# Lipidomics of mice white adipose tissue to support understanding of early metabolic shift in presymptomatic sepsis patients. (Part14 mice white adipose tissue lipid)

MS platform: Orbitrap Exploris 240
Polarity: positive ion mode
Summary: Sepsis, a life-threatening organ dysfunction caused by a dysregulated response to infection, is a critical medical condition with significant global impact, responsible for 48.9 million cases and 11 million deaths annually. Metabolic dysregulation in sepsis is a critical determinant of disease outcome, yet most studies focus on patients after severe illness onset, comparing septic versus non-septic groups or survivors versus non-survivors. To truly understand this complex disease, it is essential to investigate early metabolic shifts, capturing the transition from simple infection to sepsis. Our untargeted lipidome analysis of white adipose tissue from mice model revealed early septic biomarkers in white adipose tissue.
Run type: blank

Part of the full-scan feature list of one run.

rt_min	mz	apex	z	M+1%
13.37	1241.918	3.8e5	-	-
13.37	833.949	3.7e5	3	86
13.37	817.486	3.5e5	-	-
13.37	1227.409	3.5e5	-	-
13.37	822.496	3.4e5	-	-
13.37	717.538	2.8e5	-	-
13.37	774.350	2.4e5	-	-
13.38	868.640	4.3e5	-	-
13.38	997.341	4.3e5	-	-
13.38	997.141	3.9e5	-	-
13.38	1242.169	3.4e5	-	-
13.38	1227.657	3.2e5	-	-
13.38	819.274	2.9e5	-	-
13.38	996.942	2.4e5	-	-
13.39	1256.428	3.0e5	-	-
13.39	1009.151	2.9e5	-	-
13.39	853.301	2.8e5	3	160
13.39	1008.548	2.4e5	-	-
13.39	962.115	2.4e5	-	-
13.39	1271.441	2.4e5	-	-
13.40	1008.747	3.4e5	-	-
13.40	1008.949	3.2e5	-	-
13.40	1032.368	3.1e5	-	-
13.40	1020.760	3.1e5	-	-
13.41	1031.965	3.9e5	-	-
13.41	1020.358	2.8e5	-	-
13.41	1020.157	2.8e5	1	101
13.41	798.145	2.7e5	-	-
13.41	1271.190	2.6e5	-	-
13.42	1043.776	4.1e5	-	-
13.42	862.976	3.9e5	-	-
13.42	804.487	3.3e5	-	-
13.42	863.142	3.1e5	-	-
13.42	872.649	2.7e5	-	-
13.42	863.313	2.7e5	-	-
13.44	1055.184	3.8e5	-	-
13.44	1055.385	3.2e5	-	-
13.44	1031.764	3.1e5	-	-
13.44	1043.574	3.1e5	-	-
13.44	1078.601	2.9e5	-	-
13.44	1270.941	2.7e5	-	-
13.44	1043.976	2.6e5	-	-
13.44	1314.469	2.4e5	-	-
13.44	750.706	2.3e5	-	-
13.45	1343.743	2.6e5	-	-
13.45	1314.721	2.6e5	-	-
13.45	1044.173	2.4e5	-	-
13.46	368.425	5.0e5	-	-
13.46	911.345	3.4e5	-	-
13.46	911.679	2.7e5	-	-
13.46	1101.816	2.6e5	-	-
13.46	767.289	2.6e5	-	-
13.46	1067.193	2.5e5	-	-
13.46	882.491	2.4e5	-	-
13.47	1066.791	4.3e5	-	-
13.47	901.672	3.8e5	-	-
13.47	1090.208	3.4e5	-	-
13.47	1078.802	3.2e5	-	-
13.47	1101.617	2.8e5	-	-
13.47	882.656	2.7e5	-	-
13.47	930.859	2.6e5	-	-
13.47	1066.992	2.5e5	-	-
13.47	911.512	2.4e5	-	-
13.47	1078.400	2.4e5	-	-
13.48	1090.007	2.7e5	-	-
13.48	1090.409	2.5e5	-	-
13.48	1387.020	2.3e5	-	-
13.49	982.256	2.4e5	-	-
13.50	784.016	2.6e5	-	-
13.50	1113.426	2.4e5	-	-
13.51	825.330	2.4e5	-	-
13.52	548.504	6.5e5	1	41
13.52	988.901	2.6e5	-	-
13.53	569.434	3.3e5	1	36
13.57	966.317	1.2e6	1	83
13.58	982.258	2.4e5	1	92
13.61	1147.327	6.4e6	1	101
13.61	1146.326	5.4e6	-	-
13.61	1202.390	6.0e5	1	103
13.61	1176.357	3.3e5	1	54
13.61	1174.355	2.8e5	1	92
13.64	758.222	1.6e6	1	75
13.64	814.284	2.4e5	1	64
13.77	746.326	6.1e5	1	35
13.85	950.801	2.4e5	-	-
13.88	698.255	5.6e5	1	67
13.94	1220.345	3.6e6	1	116
13.94	1276.408	4.5e5	1	118
13.95	736.543	1.7e7	1	52
13.95	663.454	3.8e6	1	46
13.95	680.480	2.4e6	1	43
13.95	722.528	1.9e6	1	48
13.95	685.436	1.2e6	-	-
13.95	610.625	4.3e5	-	-
13.95	537.536	3.1e5	1	44
13.95	668.619	2.5e5	-	-
13.97	1040.336	8.7e5	1	95
13.98	708.512	1.8e6	-	-
13.98	610.184	2.7e5	-	-
14.04	593.598	4.2e5	1	39
